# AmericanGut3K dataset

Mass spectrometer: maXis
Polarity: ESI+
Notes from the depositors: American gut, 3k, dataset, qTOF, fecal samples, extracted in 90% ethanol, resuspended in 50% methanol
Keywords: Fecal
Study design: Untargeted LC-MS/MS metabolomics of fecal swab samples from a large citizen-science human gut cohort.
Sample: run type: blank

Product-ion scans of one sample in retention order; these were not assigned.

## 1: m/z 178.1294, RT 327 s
mz = 119.0482 ab = 999
mz = 128.9473 ab = 377
mz = 147.9925 ab = 311
mz = 151.0168 ab = 655
mz = 158.9619 ab = 442
mz = 161.0053 ab = 459

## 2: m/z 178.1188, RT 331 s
mz = 91.0542 ab = 87
mz = 97.9824 ab = 94
mz = 119.0485 ab = 278
mz = 120.0536 ab = 120
mz = 149.0154 ab = 65
mz = 161.9892 ab = 110
mz = 178.1201 ab = 999

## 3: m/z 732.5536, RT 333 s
mz = 78.9535 ab = 230
mz = 101.0056 ab = 451
mz = 115.0442 ab = 307
mz = 117.0879 ab = 423
mz = 175.1405 ab = 259
mz = 261.1087 ab = 211
mz = 328.7208 ab = 519
mz = 355.2398 ab = 279
mz = 356.2743 ab = 269
mz = 530.2214 ab = 279
mz = 542.9292 ab = 269
mz = 555.2324 ab = 240
mz = 583.9913 ab = 259
mz = 644.0239 ab = 250
mz = 653.6111 ab = 250
mz = 680.9965 ab = 202
mz = 715.5207 ab = 230
mz = 732.5505 ab = 999

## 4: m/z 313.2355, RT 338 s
mz = 88.0738 ab = 49
mz = 95.0855 ab = 57
mz = 121.0711 ab = 89
mz = 130.9987 ab = 95
mz = 141.0447 ab = 92
mz = 146.8589 ab = 55
mz = 156.1065 ab = 86
mz = 202.8683 ab = 52
mz = 217.1347 ab = 92
mz = 226.1608 ab = 52
mz = 254.1819 ab = 77
mz = 259.0184 ab = 80
mz = 270.9687 ab = 55
mz = 279.2217 ab = 52
mz = 289.9321 ab = 57
mz = 293.1979 ab = 69
mz = 311.2241 ab = 100
mz = 313.2331 ab = 999

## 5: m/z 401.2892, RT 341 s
mz = 131.9781 ab = 52
mz = 133.0082 ab = 44
mz = 133.9648 ab = 71
mz = 179.1407 ab = 52
mz = 239.1805 ab = 50
mz = 247.9357 ab = 65
mz = 269.9425 ab = 48
mz = 301.0504 ab = 52
mz = 346.9563 ab = 77
mz = 346.9914 ab = 52
mz = 366.9942 ab = 123
mz = 376.9803 ab = 56
mz = 377.0066 ab = 119
mz = 380.0031 ab = 50
mz = 393.9696 ab = 65
mz = 399.1568 ab = 48
mz = 399.2685 ab = 48
mz = 401.2856 ab = 999

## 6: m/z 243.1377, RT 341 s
mz = 127.1287 ab = 320
mz = 131.0010 ab = 230
mz = 142.1593 ab = 230
mz = 196.1041 ab = 270
mz = 199.9908 ab = 429
mz = 243.1364 ab = 999

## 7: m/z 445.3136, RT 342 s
mz = 188.0346 ab = 106
mz = 189.0112 ab = 116
mz = 212.0491 ab = 86
mz = 247.0719 ab = 82
mz = 280.1065 ab = 75
mz = 347.9448 ab = 75
mz = 355.0157 ab = 127
mz = 355.9446 ab = 89
mz = 376.0288 ab = 86
mz = 408.2480 ab = 65
mz = 418.8418 ab = 99
mz = 425.2117 ab = 82
mz = 428.4880 ab = 130
mz = 443.3005 ab = 123
mz = 445.3163 ab = 999

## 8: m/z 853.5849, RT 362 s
mz = 133.9726 ab = 39
mz = 159.1140 ab = 34
mz = 194.1449 ab = 49
mz = 271.1526 ab = 48
mz = 307.1897 ab = 36
mz = 391.1616 ab = 34
mz = 407.2986 ab = 34
mz = 443.2773 ab = 41
mz = 467.2605 ab = 41
mz = 482.9649 ab = 37
mz = 551.0845 ab = 44
mz = 631.7917 ab = 34
mz = 674.2796 ab = 40
mz = 718.0930 ab = 36
mz = 741.6503 ab = 31
mz = 842.8042 ab = 44
mz = 850.5864 ab = 37
mz = 853.5908 ab = 999

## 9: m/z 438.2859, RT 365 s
mz = 81.0289 ab = 141
mz = 99.0415 ab = 42
mz = 136.9980 ab = 86
mz = 175.1406 ab = 79
mz = 177.1617 ab = 62
mz = 235.0538 ab = 69
mz = 235.1169 ab = 54
mz = 239.1402 ab = 64
mz = 253.8823 ab = 67
mz = 255.2327 ab = 84
mz = 291.2035 ab = 42
mz = 343.8262 ab = 49
mz = 358.8222 ab = 44
mz = 383.1813 ab = 64
mz = 427.2640 ab = 84
mz = 438.2888 ab = 999

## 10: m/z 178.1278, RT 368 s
mz = 119.0511 ab = 999
mz = 121.0182 ab = 272
mz = 133.9811 ab = 636
mz = 152.9339 ab = 272
mz = 172.9426 ab = 439

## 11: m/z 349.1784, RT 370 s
mz = 77.0055 ab = 94
mz = 95.0733 ab = 94
mz = 149.0105 ab = 60
mz = 203.1746 ab = 70
mz = 221.0807 ab = 80
mz = 226.9080 ab = 67
mz = 227.2006 ab = 107
mz = 290.1438 ab = 77
mz = 308.9954 ab = 53
mz = 311.2624 ab = 87
mz = 349.1774 ab = 999

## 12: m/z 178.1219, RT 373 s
mz = 119.0469 ab = 109
mz = 149.0035 ab = 81
mz = 167.0224 ab = 51
mz = 178.1199 ab = 999

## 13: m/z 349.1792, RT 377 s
mz = 149.0114 ab = 62
mz = 149.1348 ab = 131
mz = 200.9610 ab = 87
mz = 228.2010 ab = 53
mz = 261.2229 ab = 53
mz = 315.2301 ab = 75
mz = 329.2560 ab = 81
mz = 342.1501 ab = 66
mz = 347.1711 ab = 122
mz = 347.2541 ab = 69
mz = 347.3477 ab = 109
mz = 349.1767 ab = 999

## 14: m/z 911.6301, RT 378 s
mz = 144.0779 ab = 45
mz = 160.0840 ab = 45
mz = 204.0912 ab = 64
mz = 248.0427 ab = 55
mz = 255.1999 ab = 55
mz = 265.1660 ab = 49
mz = 348.9988 ab = 49
mz = 353.2326 ab = 59
mz = 371.1370 ab = 55
mz = 385.2397 ab = 57
mz = 431.2423 ab = 43
mz = 439.2417 ab = 51
mz = 486.4139 ab = 51
mz = 569.2209 ab = 49
mz = 579.3300 ab = 47
mz = 899.6545 ab = 76
mz = 907.6725 ab = 72
mz = 911.6342 ab = 999

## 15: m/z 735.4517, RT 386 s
mz = 95.0835 ab = 76
mz = 142.9497 ab = 86
mz = 360.2083 ab = 47
mz = 367.9110 ab = 60
mz = 425.1769 ab = 55
mz = 481.0395 ab = 52
mz = 548.3491 ab = 78
mz = 625.3642 ab = 57
mz = 631.3990 ab = 55
mz = 632.4042 ab = 128
mz = 647.0186 ab = 78
mz = 689.4335 ab = 167
mz = 690.4471 ab = 120
mz = 732.5063 ab = 68
mz = 733.3200 ab = 50
mz = 733.5079 ab = 55
mz = 733.5434 ab = 47
mz = 735.4531 ab = 999

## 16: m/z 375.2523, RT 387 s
mz = 123.0108 ab = 93
mz = 177.1638 ab = 99
mz = 207.1390 ab = 74
mz = 286.1909 ab = 50
mz = 311.2985 ab = 74
mz = 329.8186 ab = 68
mz = 355.2864 ab = 74
mz = 358.0705 ab = 71
mz = 373.1850 ab = 84
mz = 373.2327 ab = 84
mz = 375.2478 ab = 999

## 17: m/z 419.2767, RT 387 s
mz = 353.1614 ab = 58
mz = 358.2288 ab = 49
mz = 368.0908 ab = 52
mz = 372.1392 ab = 46
mz = 380.9444 ab = 52
mz = 382.9146 ab = 49
mz = 417.2348 ab = 58
mz = 419.2801 ab = 999

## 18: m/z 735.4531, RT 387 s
mz = 204.1301 ab = 95
mz = 221.1947 ab = 87
mz = 317.1988 ab = 61
mz = 321.1904 ab = 72
mz = 347.1640 ab = 56
mz = 363.0779 ab = 66
mz = 381.1825 ab = 46
mz = 385.2254 ab = 49
mz = 388.8275 ab = 51
mz = 437.1947 ab = 54
mz = 564.9461 ab = 64
mz = 602.3296 ab = 59
mz = 615.3560 ab = 64
mz = 689.4832 ab = 192
mz = 694.6871 ab = 66
mz = 731.5137 ab = 59
mz = 733.5016 ab = 66
mz = 735.4472 ab = 999

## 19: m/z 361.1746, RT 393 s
mz = 107.0336 ab = 78
mz = 167.0406 ab = 59
mz = 313.1834 ab = 81
mz = 325.2099 ab = 50
mz = 327.2655 ab = 109
mz = 341.1363 ab = 69
mz = 359.3778 ab = 66
mz = 361.1791 ab = 999

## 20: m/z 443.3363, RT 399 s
mz = 83.0846 ab = 60
mz = 164.9883 ab = 50
mz = 173.1206 ab = 63
mz = 183.1744 ab = 60
mz = 246.9902 ab = 58
mz = 313.1017 ab = 53
mz = 336.7719 ab = 40
mz = 372.8401 ab = 58
mz = 373.1503 ab = 73
mz = 441.1624 ab = 75
mz = 443.3321 ab = 999

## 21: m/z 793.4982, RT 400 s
mz = 229.9706 ab = 91
mz = 271.1681 ab = 88
mz = 340.0026 ab = 83
mz = 349.1135 ab = 77
mz = 381.2451 ab = 69
mz = 405.1562 ab = 75
mz = 493.0133 ab = 64
mz = 516.9440 ab = 61
mz = 603.8192 ab = 91
mz = 659.2068 ab = 61
mz = 687.2043 ab = 93
mz = 693.0127 ab = 67
mz = 709.3943 ab = 88
mz = 733.3411 ab = 136
mz = 747.4909 ab = 85
mz = 789.5489 ab = 152
mz = 790.5743 ab = 72
mz = 793.4970 ab = 999

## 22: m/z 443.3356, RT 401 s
mz = 83.0485 ab = 59
mz = 166.0903 ab = 59
mz = 187.1560 ab = 68
mz = 245.1010 ab = 36
mz = 365.7690 ab = 57
mz = 385.2108 ab = 34
mz = 443.3346 ab = 999

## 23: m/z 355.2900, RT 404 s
mz = 99.0609 ab = 141
mz = 135.0782 ab = 307
mz = 143.1031 ab = 172
mz = 144.9964 ab = 258
mz = 147.0863 ab = 141
mz = 169.1954 ab = 172
mz = 177.1651 ab = 178
mz = 246.8649 ab = 141
mz = 266.9274 ab = 196
mz = 287.1658 ab = 307
mz = 295.2790 ab = 147
mz = 311.1380 ab = 135
mz = 313.2896 ab = 448
mz = 314.2961 ab = 135
mz = 331.3004 ab = 999
mz = 332.3070 ab = 294
mz = 340.7059 ab = 209
mz = 353.2860 ab = 215

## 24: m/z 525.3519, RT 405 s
mz = 80.9478 ab = 76
mz = 89.0577 ab = 140
mz = 99.0795 ab = 64
mz = 117.0870 ab = 64
mz = 118.0900 ab = 69
mz = 133.0875 ab = 56
mz = 177.1088 ab = 81
mz = 182.9314 ab = 69
mz = 219.0603 ab = 66
mz = 242.2878 ab = 74
mz = 287.2624 ab = 81
mz = 327.2029 ab = 97
mz = 340.1644 ab = 61
mz = 437.1880 ab = 56
mz = 470.7633 ab = 66
mz = 509.3517 ab = 89
mz = 522.3062 ab = 71
mz = 525.3503 ab = 999

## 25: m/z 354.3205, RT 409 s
mz = 95.0157 ab = 999
mz = 120.9148 ab = 370
mz = 209.1864 ab = 370
mz = 213.9478 ab = 500
mz = 247.8470 ab = 444
mz = 247.9897 ab = 370
mz = 286.2551 ab = 611
mz = 289.1747 ab = 389
mz = 296.2792 ab = 444
mz = 313.2871 ab = 333
mz = 314.3196 ab = 537
mz = 331.3055 ab = 629
mz = 332.3023 ab = 943
mz = 336.2813 ab = 296

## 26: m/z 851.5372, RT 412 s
mz = 87.0435 ab = 77
mz = 124.0751 ab = 74
mz = 158.9077 ab = 71
mz = 251.0242 ab = 91
mz = 262.1428 ab = 105
mz = 281.8623 ab = 114
mz = 283.2663 ab = 71
mz = 344.2199 ab = 77
mz = 374.9647 ab = 85
mz = 793.3697 ab = 108
mz = 805.5297 ab = 119
mz = 806.5358 ab = 82
mz = 807.0363 ab = 74
mz = 834.7026 ab = 94
mz = 847.5955 ab = 74
mz = 848.5823 ab = 116
mz = 848.6378 ab = 94
mz = 851.5257 ab = 999

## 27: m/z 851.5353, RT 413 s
mz = 87.0414 ab = 40
mz = 101.0706 ab = 37
mz = 164.9236 ab = 38
mz = 216.1322 ab = 47
mz = 226.1154 ab = 52
mz = 259.2338 ab = 38
mz = 262.1661 ab = 48
mz = 342.3086 ab = 42
mz = 462.8523 ab = 40
mz = 684.9352 ab = 42
mz = 690.4401 ab = 65
mz = 759.5432 ab = 42
mz = 762.9136 ab = 40
mz = 805.5126 ab = 61
mz = 836.1832 ab = 50
mz = 847.5833 ab = 140
mz = 849.6692 ab = 40
mz = 851.5324 ab = 999

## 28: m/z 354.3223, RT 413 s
mz = 75.0262 ab = 326
mz = 76.0305 ab = 389
mz = 97.0476 ab = 389
mz = 121.0699 ab = 252
mz = 125.1284 ab = 410
mz = 129.0673 ab = 273
mz = 147.0848 ab = 589
mz = 149.0807 ab = 315
mz = 218.9233 ab = 494
mz = 230.1258 ab = 347
mz = 285.2747 ab = 379
mz = 293.1800 ab = 442
mz = 295.2782 ab = 400
mz = 311.2755 ab = 252
mz = 313.2637 ab = 431
mz = 331.3037 ab = 536
mz = 349.3134 ab = 999
mz = 354.3202 ab = 841

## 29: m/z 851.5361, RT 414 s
mz = 87.0385 ab = 54
mz = 119.0835 ab = 56
mz = 157.0920 ab = 66
mz = 175.0520 ab = 42
mz = 242.2815 ab = 64
mz = 347.1178 ab = 44
mz = 397.1810 ab = 54
mz = 500.9315 ab = 50
mz = 575.3353 ab = 50
mz = 594.9385 ab = 46
mz = 603.3972 ab = 46
mz = 632.4300 ab = 50
mz = 800.8906 ab = 46
mz = 805.5364 ab = 120
mz = 806.5417 ab = 48
mz = 828.9705 ab = 50
mz = 849.6084 ab = 62
mz = 851.5379 ab = 999

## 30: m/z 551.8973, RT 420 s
mz = 81.0315 ab = 372
mz = 86.1037 ab = 302
mz = 88.0476 ab = 244
mz = 91.0570 ab = 302
mz = 103.0510 ab = 232
mz = 117.0883 ab = 523
mz = 175.1307 ab = 244
mz = 186.1249 ab = 999
mz = 215.1408 ab = 662
mz = 233.1792 ab = 476
mz = 239.1290 ab = 279
mz = 329.8061 ab = 232
mz = 351.2430 ab = 279
mz = 391.2402 ab = 302
mz = 429.2987 ab = 441
mz = 461.6867 ab = 232
mz = 483.3586 ab = 232
mz = 544.3868 ab = 349

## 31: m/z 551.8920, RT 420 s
mz = 81.0315 ab = 999
mz = 82.9411 ab = 362
mz = 86.1007 ab = 524
mz = 117.0913 ab = 674
mz = 175.1339 ab = 699
mz = 215.1505 ab = 450
mz = 229.1031 ab = 312
mz = 233.1730 ab = 475
mz = 255.2323 ab = 287
mz = 291.2292 ab = 300
mz = 313.0053 ab = 325
mz = 313.1976 ab = 287
mz = 429.2699 ab = 325
mz = 485.2290 ab = 325
mz = 494.0073 ab = 387
mz = 531.0289 ab = 300
mz = 545.0554 ab = 312
mz = 549.3295 ab = 325

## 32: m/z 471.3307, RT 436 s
mz = 200.0690 ab = 40
mz = 213.0082 ab = 40
mz = 221.1400 ab = 47
mz = 235.9684 ab = 44
mz = 272.2634 ab = 40
mz = 293.0583 ab = 34
mz = 315.9644 ab = 53
mz = 419.3345 ab = 36
mz = 445.3980 ab = 49
mz = 454.2657 ab = 44
mz = 462.8189 ab = 59
mz = 468.8134 ab = 80
mz = 469.2042 ab = 42
mz = 469.2812 ab = 49
mz = 469.3122 ab = 42
mz = 469.3517 ab = 51
mz = 471.3265 ab = 999

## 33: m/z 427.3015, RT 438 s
mz = 137.1314 ab = 41
mz = 326.8271 ab = 43
mz = 341.2021 ab = 70
mz = 342.2695 ab = 38
mz = 394.1365 ab = 45
mz = 425.2116 ab = 32
mz = 425.2909 ab = 36
mz = 427.3031 ab = 999

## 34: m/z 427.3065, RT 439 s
mz = 158.9696 ab = 72
mz = 246.1859 ab = 70
mz = 361.8225 ab = 63
mz = 363.3036 ab = 68
mz = 427.3023 ab = 999

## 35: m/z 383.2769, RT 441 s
mz = 87.0414 ab = 71
mz = 93.0725 ab = 131
mz = 143.0187 ab = 98
mz = 251.0981 ab = 64
mz = 281.3232 ab = 108
mz = 298.2270 ab = 104
mz = 308.1292 ab = 94
mz = 324.7864 ab = 64
mz = 333.2869 ab = 67
mz = 355.2795 ab = 81
mz = 359.3419 ab = 71
mz = 364.3086 ab = 74
mz = 378.6920 ab = 61
mz = 381.1856 ab = 101
mz = 381.2118 ab = 114
mz = 381.3180 ab = 84
mz = 381.3628 ab = 81
mz = 383.2778 ab = 999

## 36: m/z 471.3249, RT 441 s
mz = 180.0820 ab = 62
mz = 283.2662 ab = 50
mz = 295.2090 ab = 50
mz = 332.1718 ab = 55
mz = 420.4991 ab = 62
mz = 435.3808 ab = 39
mz = 469.4492 ab = 62
mz = 471.3304 ab = 999

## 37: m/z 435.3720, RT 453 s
mz = 83.0840 ab = 61
mz = 98.9826 ab = 999
mz = 99.1305 ab = 45
mz = 116.9919 ab = 173
mz = 138.9845 ab = 41
mz = 163.1469 ab = 59
mz = 175.9945 ab = 41
mz = 210.1812 ab = 47
mz = 239.1167 ab = 45
mz = 264.7801 ab = 59
mz = 297.1659 ab = 31
mz = 433.2090 ab = 45

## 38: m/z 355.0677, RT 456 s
mz = 75.0264 ab = 104
mz = 77.0066 ab = 123
mz = 83.0841 ab = 84
mz = 117.0722 ab = 274
mz = 118.0743 ab = 73
mz = 129.0777 ab = 101
mz = 135.0813 ab = 62
mz = 147.0832 ab = 76
mz = 227.0886 ab = 73
mz = 268.9867 ab = 78
mz = 271.2455 ab = 87
mz = 301.2764 ab = 67
mz = 303.0097 ab = 64
mz = 317.1082 ab = 98
mz = 331.2998 ab = 999
mz = 332.3062 ab = 249
mz = 349.3143 ab = 179
mz = 353.2782 ab = 249

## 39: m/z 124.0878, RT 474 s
mz = 83.0592 ab = 45
mz = 124.0862 ab = 999

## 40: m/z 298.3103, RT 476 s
mz = 95.0833 ab = 42
mz = 121.0994 ab = 34
mz = 130.1232 ab = 42
mz = 157.0887 ab = 49
mz = 194.9310 ab = 67
mz = 249.8260 ab = 44
mz = 258.2489 ab = 37
mz = 279.2209 ab = 28
mz = 281.0741 ab = 44
mz = 298.3142 ab = 999

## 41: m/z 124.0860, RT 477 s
mz = 108.9589 ab = 43
mz = 124.0856 ab = 999

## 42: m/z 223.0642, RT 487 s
mz = 79.0482 ab = 180
mz = 141.9307 ab = 97
mz = 149.1275 ab = 127
mz = 155.9723 ab = 102
mz = 159.9444 ab = 141
mz = 175.9729 ab = 141
mz = 177.9555 ab = 176
mz = 180.9770 ab = 112
mz = 192.0058 ab = 185
mz = 198.9392 ab = 122
mz = 198.9863 ab = 180
mz = 200.9717 ab = 999
mz = 206.9980 ab = 239
mz = 207.0319 ab = 375
mz = 209.0108 ab = 717
mz = 210.0115 ab = 171
mz = 211.0065 ab = 258
mz = 214.9842 ab = 146

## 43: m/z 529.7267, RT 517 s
mz = 101.0961 ab = 72
mz = 117.0691 ab = 66
mz = 117.0906 ab = 999
mz = 133.0875 ab = 83
mz = 146.1103 ab = 78
mz = 160.9129 ab = 69
mz = 175.1293 ab = 101
mz = 191.1281 ab = 83
mz = 195.1481 ab = 113
mz = 231.1591 ab = 75
mz = 233.1622 ab = 69
mz = 245.1960 ab = 72
mz = 283.2615 ab = 72
mz = 291.2159 ab = 182
mz = 425.3157 ab = 69
mz = 511.0381 ab = 72
mz = 526.2784 ab = 83
mz = 527.4017 ab = 98

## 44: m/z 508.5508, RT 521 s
mz = 91.0541 ab = 101
mz = 133.0907 ab = 126
mz = 134.0950 ab = 60
mz = 158.1330 ab = 109
mz = 185.1296 ab = 71
mz = 195.1228 ab = 79
mz = 214.2194 ab = 74
mz = 230.1251 ab = 65
mz = 233.1757 ab = 76
mz = 242.2921 ab = 131
mz = 269.1196 ab = 60
mz = 284.2960 ab = 76
mz = 331.1824 ab = 65
mz = 462.1402 ab = 79
mz = 505.3374 ab = 63
mz = 505.3694 ab = 96
mz = 505.4720 ab = 63
mz = 508.5454 ab = 999

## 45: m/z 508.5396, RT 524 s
mz = 101.1002 ab = 602
mz = 123.1165 ab = 282
mz = 130.1265 ab = 346
mz = 132.0796 ab = 256
mz = 183.2101 ab = 333
mz = 192.0865 ab = 269
mz = 227.2006 ab = 269
mz = 256.2592 ab = 628
mz = 258.2693 ab = 269
mz = 259.0956 ab = 423
mz = 283.2646 ab = 295
mz = 284.2931 ab = 449
mz = 387.3138 ab = 295
mz = 421.4554 ab = 282
mz = 448.9955 ab = 371
mz = 465.3661 ab = 333
mz = 483.4464 ab = 269
mz = 506.3247 ab = 999

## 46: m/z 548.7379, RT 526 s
mz = 117.0894 ab = 999
mz = 118.0935 ab = 178
mz = 119.1071 ab = 75
mz = 137.1051 ab = 70
mz = 146.1092 ab = 133
mz = 159.0390 ab = 80
mz = 175.1319 ab = 641
mz = 204.1549 ab = 78
mz = 232.1613 ab = 70
mz = 233.1734 ab = 275
mz = 262.2000 ab = 103
mz = 291.2142 ab = 105
mz = 311.2868 ab = 78
mz = 344.1991 ab = 93
mz = 349.2527 ab = 88
mz = 466.3477 ab = 78
mz = 484.3423 ab = 83
mz = 546.4243 ab = 80

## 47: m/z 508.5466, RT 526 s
mz = 87.0431 ab = 54
mz = 89.0599 ab = 52
mz = 125.0984 ab = 70
mz = 141.1485 ab = 59
mz = 175.1358 ab = 86
mz = 176.1404 ab = 54
mz = 191.1791 ab = 65
mz = 209.1304 ab = 79
mz = 255.2205 ab = 101
mz = 257.2778 ab = 101
mz = 283.1765 ab = 61
mz = 368.7054 ab = 56
mz = 439.8351 ab = 56
mz = 489.8187 ab = 65
mz = 505.2699 ab = 68
mz = 505.3325 ab = 88
mz = 506.2433 ab = 77
mz = 508.5490 ab = 999

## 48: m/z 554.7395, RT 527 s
mz = 81.0314 ab = 209
mz = 87.0419 ab = 220
mz = 99.0790 ab = 125
mz = 108.0843 ab = 231
mz = 117.0897 ab = 999
mz = 157.1166 ab = 134
mz = 175.1357 ab = 629
mz = 186.1230 ab = 345
mz = 215.1415 ab = 259
mz = 233.1751 ab = 259
mz = 244.1689 ab = 220
mz = 273.1876 ab = 270
mz = 281.2973 ab = 103
mz = 282.2847 ab = 167
mz = 302.2065 ab = 159
mz = 551.5204 ab = 145
mz = 551.6226 ab = 211
mz = 552.5262 ab = 156

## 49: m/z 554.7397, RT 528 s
mz = 117.0906 ab = 999
mz = 133.0837 ab = 89
mz = 175.1360 ab = 660
mz = 176.1340 ab = 118
mz = 177.1416 ab = 111
mz = 186.1192 ab = 363
mz = 196.1388 ab = 80
mz = 204.1552 ab = 155
mz = 215.1427 ab = 250
mz = 233.1733 ab = 365
mz = 244.1688 ab = 175
mz = 273.1884 ab = 163
mz = 296.2599 ab = 213
mz = 429.2794 ab = 157
mz = 517.8235 ab = 91
mz = 551.5200 ab = 126
mz = 551.6235 ab = 93
mz = 552.6353 ab = 128

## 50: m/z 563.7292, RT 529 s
mz = 87.0456 ab = 326
mz = 117.0900 ab = 846
mz = 157.1021 ab = 200
mz = 175.1351 ab = 500
mz = 186.1247 ab = 237
mz = 233.1758 ab = 310
mz = 244.1619 ab = 363
mz = 282.2758 ab = 536
mz = 283.2875 ab = 210
mz = 309.3290 ab = 216
mz = 310.3119 ab = 999
mz = 311.3191 ab = 216
mz = 327.3416 ab = 231
mz = 465.3656 ab = 189
mz = 465.8369 ab = 221
mz = 560.3819 ab = 379
mz = 561.3107 ab = 783
mz = 561.3682 ab = 505

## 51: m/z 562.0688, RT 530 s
mz = 81.0291 ab = 100
mz = 87.0458 ab = 106
mz = 117.0904 ab = 310
mz = 175.1336 ab = 153
mz = 215.1475 ab = 191
mz = 246.1164 ab = 106
mz = 247.1561 ab = 100
mz = 273.6965 ab = 138
mz = 281.2979 ab = 94
mz = 282.2803 ab = 398
mz = 299.3039 ab = 132
mz = 310.3199 ab = 106
mz = 447.2884 ab = 153
mz = 536.3832 ab = 103
mz = 559.2876 ab = 100
mz = 559.3867 ab = 999
mz = 559.8427 ab = 132
mz = 560.3869 ab = 310

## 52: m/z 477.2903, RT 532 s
mz = 98.9832 ab = 999
mz = 116.9947 ab = 190
mz = 133.0898 ab = 97
mz = 151.0640 ab = 103
mz = 156.1337 ab = 186
mz = 167.0732 ab = 127
mz = 238.8919 ab = 90
mz = 253.0561 ab = 123
mz = 330.0694 ab = 120
mz = 365.1604 ab = 270
mz = 366.1815 ab = 100
mz = 421.2160 ab = 127
mz = 422.2279 ab = 93
mz = 435.3637 ab = 206
mz = 474.3117 ab = 186
mz = 475.2981 ab = 160
mz = 475.3589 ab = 133
mz = 475.4468 ab = 113

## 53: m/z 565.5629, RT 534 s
mz = 98.9850 ab = 88
mz = 99.0801 ab = 148
mz = 117.0912 ab = 462
mz = 159.1398 ab = 88
mz = 175.1317 ab = 201
mz = 185.1164 ab = 110
mz = 233.1757 ab = 100
mz = 244.1684 ab = 135
mz = 267.1765 ab = 98
mz = 281.2963 ab = 238
mz = 282.2813 ab = 808
mz = 283.2841 ab = 296
mz = 309.3251 ab = 351
mz = 310.3086 ab = 999
mz = 311.3120 ab = 223
mz = 327.3445 ab = 274
mz = 380.7499 ab = 88
mz = 565.5703 ab = 688

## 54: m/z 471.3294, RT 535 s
mz = 152.9987 ab = 70
mz = 155.0230 ab = 50
mz = 171.1206 ab = 84
mz = 181.1121 ab = 81
mz = 195.0983 ab = 70
mz = 283.1718 ab = 50
mz = 306.0923 ab = 73
mz = 355.1945 ab = 53
mz = 423.3348 ab = 53
mz = 468.3259 ab = 50
mz = 468.3835 ab = 98
mz = 468.4465 ab = 67
mz = 468.5408 ab = 45
mz = 469.3495 ab = 76
mz = 471.3319 ab = 999

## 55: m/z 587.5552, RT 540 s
mz = 87.0463 ab = 39
mz = 108.0865 ab = 93
mz = 115.0741 ab = 53
mz = 117.0889 ab = 146
mz = 157.1199 ab = 40
mz = 173.1178 ab = 44
mz = 175.1325 ab = 101
mz = 200.1198 ab = 41
mz = 203.1257 ab = 52
mz = 256.2870 ab = 49
mz = 462.0184 ab = 45
mz = 475.1826 ab = 77
mz = 531.2455 ab = 45
mz = 532.2574 ab = 53
mz = 558.0190 ab = 141
mz = 585.4319 ab = 100
mz = 586.0485 ab = 284
mz = 587.5482 ab = 999

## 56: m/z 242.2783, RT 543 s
mz = 85.0998 ab = 999
mz = 213.1764 ab = 194
mz = 228.8180 ab = 244

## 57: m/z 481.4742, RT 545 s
mz = 87.0438 ab = 249
mz = 137.1050 ab = 133
mz = 145.0833 ab = 106
mz = 152.0378 ab = 96
mz = 177.1128 ab = 93
mz = 225.2331 ab = 282
mz = 226.2177 ab = 717
mz = 227.2121 ab = 116
mz = 229.2207 ab = 133
mz = 247.2419 ab = 96
mz = 270.3047 ab = 103
mz = 271.2740 ab = 262
mz = 281.2943 ab = 428
mz = 282.2788 ab = 690
mz = 318.1180 ab = 96
mz = 459.3945 ab = 113
mz = 479.2370 ab = 133
mz = 481.4757 ab = 999

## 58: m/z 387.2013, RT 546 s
mz = 95.0814 ab = 73
mz = 115.0945 ab = 70
mz = 136.0428 ab = 86
mz = 149.1321 ab = 57
mz = 155.1061 ab = 73
mz = 176.9942 ab = 101
mz = 195.8394 ab = 54
mz = 223.0616 ab = 47
mz = 223.2070 ab = 78
mz = 289.1153 ab = 114
mz = 290.2975 ab = 57
mz = 302.3128 ab = 60
mz = 339.3061 ab = 65
mz = 341.2014 ab = 52
mz = 362.0581 ab = 114
mz = 383.9424 ab = 104
mz = 385.2587 ab = 246
mz = 387.1957 ab = 999

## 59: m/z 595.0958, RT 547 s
mz = 87.0432 ab = 215
mz = 89.0583 ab = 135
mz = 117.0899 ab = 999
mz = 121.1033 ab = 159
mz = 157.1028 ab = 126
mz = 175.1319 ab = 599
mz = 186.1255 ab = 467
mz = 203.1407 ab = 135
mz = 215.1485 ab = 170
mz = 215.1775 ab = 147
mz = 233.1724 ab = 602
mz = 241.1844 ab = 138
mz = 262.1959 ab = 159
mz = 273.1922 ab = 279
mz = 291.2184 ab = 138
mz = 310.3116 ab = 388
mz = 311.3118 ab = 250
mz = 357.0901 ab = 141

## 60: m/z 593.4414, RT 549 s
mz = 81.0303 ab = 366
mz = 87.0454 ab = 156
mz = 115.0746 ab = 221
mz = 117.0907 ab = 999
mz = 157.1034 ab = 106
mz = 175.1342 ab = 414
mz = 176.1430 ab = 127
mz = 186.1246 ab = 622
mz = 215.1492 ab = 177
mz = 233.1763 ab = 393
mz = 244.1654 ab = 165
mz = 255.1543 ab = 121
mz = 291.2158 ab = 135
mz = 310.3124 ab = 212
mz = 311.3184 ab = 106
mz = 590.0643 ab = 119
mz = 590.4070 ab = 110
mz = 590.5657 ab = 148
